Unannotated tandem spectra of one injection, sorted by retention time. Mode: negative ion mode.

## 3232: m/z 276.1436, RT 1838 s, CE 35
132.143;9%,
196.057;12%,
229.135;5%,
229.853;28%,
232.152;46%,
233.053;9%,
257.974;100%,
259.148;21%,
261.000;21%

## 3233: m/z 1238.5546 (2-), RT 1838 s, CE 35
427.386;3%,
530.254;2%,
812.385;3%,
1054.042;6%,
1099.365;3%,
1147.797;27%,
1148.518;15%,
1157.025;81%,
1157.754;73%,
1166.323;27%,
1188.166;2%,
1200.797;2%,
1208.725;8%,
1212.383;9%,
1221.146;100%,
1222.094;7%,
1453.849;7%,
1502.455;3%,
1561.699;4%,
1675.911;4%,
1687.579;5%,
1705.757;2%,
1713.828;7%,
1731.837;5%,
1750.053;2%,
1830.080;5%,
1986.225;5%,
1990.366;5%

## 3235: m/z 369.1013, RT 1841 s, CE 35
179.102;2%,
309.186;7%,
323.170;100%,
333.141;1%,
350.952;3%

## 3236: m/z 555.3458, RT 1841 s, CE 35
166.175;1%,
183.081;1%,
201.158;100%,
225.849;2%,
226.833;5%,
245.138;30%,
306.215;5%,
345.156;2%,
396.261;14%,
430.005;5%,
440.119;5%,
454.557;2%,
467.512;31%,
472.156;3%,
481.515;2%,
487.204;4%,
509.149;3%,
511.377;27%,
511.993;4%,
531.302;3%,
532.286;2%,
536.762;5%,
537.841;10%,
545.684;7%

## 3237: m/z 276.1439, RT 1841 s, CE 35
191.843;4%,
195.876;27%,
215.974;5%,
229.994;26%,
232.185;34%,
233.208;13%,
237.947;10%,
257.887;100%,
259.253;23%,
261.105;11%

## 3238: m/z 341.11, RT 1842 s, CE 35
131.113;5%,
149.065;10%,
155.121;20%,
178.947;13%,
208.069;20%,
208.848;5%,
215.201;6%,
224.265;6%,
224.904;7%,
240.046;38%,
241.131;32%,
244.770;22%,
249.106;8%,
261.174;18%,
272.973;10%,
274.339;13%,
283.200;10%,
292.754;16%,
295.028;100%,
296.912;64%,
311.257;7%,
313.746;26%,
323.205;79%,
323.985;7%,
324.711;15%

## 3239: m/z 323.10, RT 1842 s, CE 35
97.018;8%,
101.124;5%,
113.040;31%,
119.098;9%,
124.998;4%,
128.895;9%,
139.085;4%,
142.940;10%,
155.152;15%,
157.118;7%,
161.059;58%,
183.200;9%,
185.080;9%,
191.198;5%,
203.218;14%,
207.115;23%,
215.088;6%,
217.145;16%,
221.069;29%,
226.960;5%,
233.117;22%,
235.121;21%,
238.991;4%,
246.908;4%,
263.138;6%,
277.114;100%,
279.147;45%,
304.966;82%

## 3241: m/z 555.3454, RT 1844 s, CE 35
201.136;100%,
212.937;4%,
245.212;59%,
255.237;4%,
345.408;2%,
370.190;4%,
393.083;3%,
396.318;36%,
397.152;3%,
440.201;18%,
454.889;2%,
457.484;2%,
459.493;3%,
464.913;8%,
467.456;5%,
491.600;2%,
492.882;2%,
508.725;3%,
511.464;55%,
517.566;4%

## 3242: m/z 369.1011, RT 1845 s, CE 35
287.321;3%,
307.173;1%,
323.155;100%,
326.366;1%,
350.962;3%,
359.667;2%

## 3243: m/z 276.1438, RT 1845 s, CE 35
200.207;8%,
217.037;14%,
230.227;46%,
232.243;5%,
241.017;6%,
246.052;6%,
251.159;18%,
257.941;100%,
261.122;9%

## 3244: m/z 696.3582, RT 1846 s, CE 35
197.173;3%,
215.032;4%,
241.040;5%,
308.229;2%,
329.257;2%,
353.309;4%,
365.178;20%,
383.170;100%,
400.354;2%,
413.329;3%,
454.445;6%,
457.424;12%,
466.382;4%,
506.168;4%,
528.442;13%,
550.534;14%,
551.587;4%,
581.171;3%,
585.063;6%,
599.317;2%,
628.404;4%,
631.804;3%,
649.714;33%,
650.878;9%,
652.724;3%,
660.927;3%,
678.435;44%,
679.084;2%

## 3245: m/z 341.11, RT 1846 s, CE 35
126.889;28%,
142.850;23%,
178.921;100%,
199.101;9%,
211.044;13%,
218.952;11%,
221.019;15%,
225.081;15%,
245.966;8%,
249.192;27%,
253.025;23%,
264.228;8%,
266.843;18%,
270.805;15%,
283.134;18%,
295.073;71%,
297.130;94%,
297.978;17%,
304.970;23%,
313.344;15%,
323.099;42%

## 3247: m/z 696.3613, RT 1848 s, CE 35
197.169;2%,
215.017;3%,
223.210;3%,
258.259;4%,
295.276;1%,
338.242;3%,
383.321;100%,
399.967;2%,
411.421;4%,
454.375;6%,
457.461;12%,
485.450;2%,
497.500;3%,
510.226;4%,
528.225;1%,
550.315;2%,
579.014;3%,
599.714;11%,
610.423;2%,
622.590;3%,
625.284;3%,
633.033;2%,
649.715;14%,
651.493;4%,
656.102;18%,
661.505;2%,
678.529;50%,
679.380;2%

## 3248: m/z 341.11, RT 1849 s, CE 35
112.960;14%,
143.135;16%,
149.106;20%,
174.884;20%,
178.888;75%,
181.172;57%,
204.967;14%,
208.075;20%,
224.843;15%,
258.062;10%,
281.117;27%,
295.175;63%,
297.053;53%,
304.682;30%,
313.064;16%,
323.218;100%

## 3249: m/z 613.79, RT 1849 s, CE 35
394.191;26%,
400.285;16%,
438.921;15%,
485.224;12%,
507.669;17%,
540.662;13%,
567.463;100%,
576.214;14%,
577.374;19%,
592.977;85%,
595.589;43%

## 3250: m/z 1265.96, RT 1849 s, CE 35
1106.079;100%,
1217.311;57%,
1234.624;45%

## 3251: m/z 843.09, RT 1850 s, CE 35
498.456;57%,
546.889;49%,
693.349;26%,
725.005;21%,
744.287;29%,
752.687;83%,
795.188;19%,
798.709;77%,
805.632;66%,
817.480;81%,
823.879;21%,
825.151;100%,
826.307;45%

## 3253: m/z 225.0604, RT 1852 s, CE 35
131.057;1%,
148.812;1%,
176.990;2%,
179.059;100%,
180.871;5%,
184.828;2%,
194.950;2%,
207.000;18%

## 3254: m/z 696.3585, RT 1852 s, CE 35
214.983;2%,
286.338;3%,
365.333;8%,
383.378;100%,
384.459;4%,
409.356;14%,
453.146;8%,
457.212;44%,
484.393;5%,
492.302;3%,
493.564;5%,
506.476;3%,
528.371;7%,
529.539;2%,
550.678;22%,
565.458;9%,
572.509;9%,
605.342;4%,
619.963;3%,
634.321;5%,
644.058;5%,
650.644;2%,
652.664;4%,
674.389;6%,
675.147;11%,
678.567;49%,
686.638;3%

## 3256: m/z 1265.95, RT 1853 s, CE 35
606.318;7%,
906.269;28%,
974.013;21%,
1105.999;100%,
1149.583;16%,
1225.649;13%

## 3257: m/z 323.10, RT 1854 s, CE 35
100.976;16%,
113.151;14%,
119.033;4%,
136.926;4%,
142.880;7%,
159.035;3%,
160.844;11%,
163.022;4%,
166.980;2%,
203.096;4%,
207.140;4%,
230.819;6%,
233.005;13%,
235.104;12%,
237.281;4%,
242.772;3%,
250.987;2%,
259.257;2%,
261.265;7%,
277.132;100%,
278.845;22%,
286.989;7%,
287.982;2%,
292.955;4%,
293.919;3%,
304.907;38%,
305.718;11%

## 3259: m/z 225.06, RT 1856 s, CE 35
118.938;1%,
155.022;1%,
160.941;5%,
178.917;100%,
180.865;3%,
206.987;25%,
208.046;1%

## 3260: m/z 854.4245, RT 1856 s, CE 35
242.212;1%,
268.308;2%,
286.288;4%,
454.377;31%,
455.274;4%,
511.224;3%,
597.554;2%,
621.413;3%,
639.495;2%,
664.166;4%,
668.410;4%,
682.113;1%,
686.249;3%,
712.602;6%,
749.437;26%,
762.718;3%,
767.501;29%,
786.636;1%,
792.396;7%,
793.708;2%,
795.383;2%,
802.177;3%,
809.184;2%,
824.506;100%,
825.758;3%,
827.229;3%,
830.831;2%,
836.659;12%

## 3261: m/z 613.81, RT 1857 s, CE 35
185.185;5%,
421.275;24%,
481.075;7%,
521.906;15%,
533.177;18%,
538.319;41%,
552.070;23%,
565.576;25%,
566.629;9%,
567.858;22%,
569.348;15%,
570.455;45%,
571.239;29%,
571.929;18%,
578.076;47%,
580.409;24%,
595.338;100%,
596.722;55%,
604.986;48%

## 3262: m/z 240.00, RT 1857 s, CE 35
79.924;1%,
125.009;1%,
160.055;100%,
195.961;4%,
221.852;2%,
225.121;4%

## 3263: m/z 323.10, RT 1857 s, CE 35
84.873;5%,
94.905;5%,
114.948;10%,
124.842;7%,
142.925;36%,
144.810;5%,
151.005;9%,
160.962;74%,
163.175;5%,
193.017;8%,
196.802;19%,
210.773;29%,
235.011;13%,
243.928;8%,
245.141;7%,
251.025;8%,
259.045;4%,
262.836;14%,
268.957;3%,
276.144;8%,
277.233;100%,
278.991;11%,
286.974;8%,
302.985;21%,
305.233;61%,
308.973;5%

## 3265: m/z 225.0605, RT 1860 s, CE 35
88.971;1%,
109.122;2%,
118.915;1%,
138.951;2%,
152.909;1%,
161.108;2%,
178.871;100%,
181.038;3%,
193.058;2%,
194.971;2%,
207.117;23%,
208.945;1%

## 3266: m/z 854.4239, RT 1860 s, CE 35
272.126;2%,
286.187;3%,
312.268;9%,
383.339;2%,
442.347;2%,
451.140;2%,
454.417;40%,
514.365;2%,
526.452;5%,
544.373;4%,
551.308;4%,
599.681;3%,
607.229;1%,
625.628;5%,
668.657;1%,
712.394;9%,
721.416;1%,
739.597;2%,
749.529;28%,
750.472;1%,
767.517;57%,
792.519;6%,
794.818;5%,
810.652;5%,
822.380;2%,
824.588;100%,
836.362;31%,
840.584;1%

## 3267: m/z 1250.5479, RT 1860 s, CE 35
580.491;10%,
609.691;3%,
622.586;6%,
651.590;3%,
709.535;6%,
751.742;10%,
819.680;5%,
848.627;6%,
865.882;5%,
882.246;6%,
948.561;10%,
949.677;5%,
976.804;10%,
993.868;8%,
1076.687;5%,
1077.466;5%,
1079.542;32%,
1094.477;91%,
1104.646;3%,
1173.480;5%,
1190.823;11%,
1208.472;53%,
1209.173;4%,
1214.644;4%,
1215.839;35%,
1216.465;4%,
1232.575;100%,
1233.753;28%

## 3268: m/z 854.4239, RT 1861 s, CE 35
312.281;8%,
437.383;3%,
454.347;16%,
455.392;4%,
487.239;4%,
509.174;3%,
525.241;5%,
526.180;5%,
544.396;7%,
545.192;5%,
622.239;10%,
639.538;3%,
650.709;8%,
682.658;3%,
712.604;5%,
749.546;8%,
750.589;14%,
767.596;38%,
768.564;17%,
775.537;3%,
792.520;3%,
796.727;3%,
808.749;3%,
811.719;4%,
824.460;100%,
825.646;47%,
836.271;18%,
837.430;33%

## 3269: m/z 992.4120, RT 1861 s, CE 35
421.422;3%,
490.216;2%,
499.544;3%,
517.311;12%,
552.472;3%,
601.511;2%,
623.333;4%,
631.446;3%,
649.394;18%,
703.719;5%,
733.316;19%,
748.248;3%,
769.504;3%,
804.674;4%,
811.515;12%,
828.364;19%,
863.662;5%,
926.479;2%,
930.637;3%,
932.789;18%,
938.616;8%,
944.510;23%,
954.281;3%,
956.436;38%,
957.645;8%,
965.671;2%,
974.509;100%,
975.584;2%

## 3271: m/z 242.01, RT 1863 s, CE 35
80.952;5%,
108.108;1%,
135.033;3%,
150.960;4%,
160.035;12%,
162.064;100%,
167.987;2%,
178.177;3%,
198.089;4%,
223.256;2%,
224.120;1%,
226.979;1%

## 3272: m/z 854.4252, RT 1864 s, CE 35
294.200;3%,
312.316;5%,
357.200;4%,
454.319;32%,
513.526;2%,
544.239;4%,
553.431;3%,
602.082;3%,
611.355;4%,
615.462;3%,
638.810;2%,
640.319;5%,
668.665;2%,
686.896;4%,
712.838;9%,
724.089;3%,
749.526;12%,
750.620;2%,
762.211;5%,
767.556;58%,
806.240;8%,
809.177;4%,
817.716;2%,
824.472;100%,
835.920;6%,
836.613;6%,
837.565;6%,
839.383;2%

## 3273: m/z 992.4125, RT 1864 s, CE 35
426.415;1%,
447.490;7%,
499.492;4%,
508.109;2%,
649.423;6%,
733.171;5%,
748.471;11%,
751.695;5%,
763.533;5%,
775.383;1%,
793.390;7%,
811.188;2%,
828.214;2%,
863.545;1%,
885.697;2%,
886.777;5%,
909.542;2%,
926.687;3%,
932.479;6%,
939.409;2%,
944.265;1%,
950.787;3%,
956.508;19%,
957.542;3%,
961.566;4%,
962.268;1%,
974.442;100%,
975.519;2%

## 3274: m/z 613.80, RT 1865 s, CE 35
459.988;30%,
468.039;13%,
510.766;8%,
519.751;31%,
521.933;56%,
526.742;29%,
533.364;51%,
535.924;21%,
540.019;16%,
543.944;18%,
545.217;32%,
553.871;19%,
569.070;21%,
570.366;31%,
576.813;46%,
581.792;32%,
584.589;14%,
595.087;55%,
596.187;100%,
604.402;62%

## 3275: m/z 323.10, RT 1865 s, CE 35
112.990;24%,
113.997;16%,
124.947;16%,
131.044;10%,
149.145;10%,
160.976;83%,
166.967;10%,
172.111;6%,
178.915;5%,
182.911;6%,
191.025;5%,
203.127;12%,
205.199;6%,
207.208;4%,
211.176;14%,
221.241;19%,
225.155;9%,
231.022;29%,
233.127;46%,
251.092;28%,
255.034;4%,
277.110;100%,
279.284;26%,
293.235;5%,
304.999;54%,
306.145;9%

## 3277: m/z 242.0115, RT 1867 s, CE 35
80.918;2%,
160.041;14%,
162.046;100%,
178.138;2%,
198.161;1%

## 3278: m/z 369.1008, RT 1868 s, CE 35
265.123;1%,
309.060;1%,
323.195;100%,
350.840;8%

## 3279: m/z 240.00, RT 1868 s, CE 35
159.971;100%,
195.896;2%,
224.972;1%

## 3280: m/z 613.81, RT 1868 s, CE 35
186.235;10%,
246.093;21%,
282.261;20%,
323.141;20%,
340.293;17%,
423.415;23%,
441.171;27%,
483.070;19%,
511.601;15%,
513.303;99%,
530.189;14%,
539.737;22%,
542.924;11%,
568.256;53%,
570.732;11%,
576.947;100%,
583.815;11%,
595.110;32%,
596.063;46%,
598.774;12%,
604.600;41%

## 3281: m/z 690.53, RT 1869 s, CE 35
400.199;4%,
428.282;2%,
457.362;4%,
461.441;3%,
549.474;4%,
558.373;41%,
559.002;19%,
568.015;8%,
586.297;5%,
612.056;10%,
643.541;10%,
655.238;2%,
666.123;6%,
669.537;13%,
672.575;30%,
681.005;100%,
681.881;3%

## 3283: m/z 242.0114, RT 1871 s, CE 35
79.910;7%,
80.985;2%,
151.030;1%,
160.055;11%,
162.054;100%,
178.022;1%

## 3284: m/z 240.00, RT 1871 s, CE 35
159.966;100%

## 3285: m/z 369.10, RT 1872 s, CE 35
287.097;1%,
323.182;100%,
325.362;1%,
351.122;5%

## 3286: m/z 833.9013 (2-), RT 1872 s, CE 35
484.037;14%,
617.234;19%,
618.295;10%,
637.358;10%,
651.704;9%,
666.942;9%,
687.504;7%,
688.513;7%,
701.287;7%,
795.394;6%,
803.497;12%,
804.611;9%,
810.272;47%,
811.014;14%,
812.945;33%,
813.714;20%,
816.330;57%,
817.356;9%,
819.261;100%,
820.391;14%,
825.135;54%,
825.878;11%,
919.442;10%,
962.640;13%,
963.362;13%,
1002.456;7%,
1016.753;7%,
1263.854;6%

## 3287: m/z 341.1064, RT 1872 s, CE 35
119.062;14%,
143.117;30%,
160.802;28%,
178.868;44%,
233.074;12%,
234.958;11%,
239.089;22%,
240.082;70%,
243.062;37%,
251.307;64%,
257.324;30%,
259.169;6%,
265.166;33%,
270.990;25%,
273.165;46%,
279.007;48%,
295.072;60%,
305.285;23%,
305.933;7%,
312.691;39%,
322.846;100%

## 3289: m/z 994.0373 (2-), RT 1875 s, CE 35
699.894;1%,
788.518;1%,
898.930;1%,
941.316;1%,
942.270;1%,
950.083;3%,
950.708;7%,
963.480;15%,
964.201;6%,
965.146;1%,
972.380;100%,
973.298;2%,
976.425;2%,
977.161;2%,
1141.761;2%,
1156.094;1%

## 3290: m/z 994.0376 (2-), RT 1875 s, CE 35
699.706;1%,
784.474;1%,
788.735;1%,
921.757;1%,
941.474;3%,
942.253;1%,
950.120;10%,
951.000;3%,
954.140;1%,
955.188;1%,
963.354;18%,
964.269;3%,
972.231;100%,
973.401;2%,
976.039;1%,
1141.795;2%,
1270.668;1%

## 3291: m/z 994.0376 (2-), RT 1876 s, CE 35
789.542;2%,
921.672;1%,
941.761;4%,
950.755;18%,
951.604;7%,
963.334;6%,
964.168;16%,
972.549;100%,
973.359;29%,
977.304;7%,
1155.567;1%,
1270.473;1%

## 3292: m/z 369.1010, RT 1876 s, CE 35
289.013;2%,
323.115;100%,
324.997;1%,
325.962;1%,
333.074;1%,
351.200;4%

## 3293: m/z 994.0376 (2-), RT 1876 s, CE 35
708.256;1%,
798.258;1%,
876.456;1%,
900.079;2%,
921.973;1%,
933.778;1%,
942.285;3%,
950.557;6%,
951.416;21%,
952.239;2%,
955.672;2%,
964.187;24%,
965.138;5%,
972.947;100%,
973.750;41%,
974.692;2%,
976.692;1%,
977.638;3%,
979.061;2%

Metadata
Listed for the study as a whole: food metagenome, blank sample
Mass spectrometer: LTQ-FT (Thermo Fisher Scientific)
This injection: organism: food metagenome; food: Liquid milk
Title: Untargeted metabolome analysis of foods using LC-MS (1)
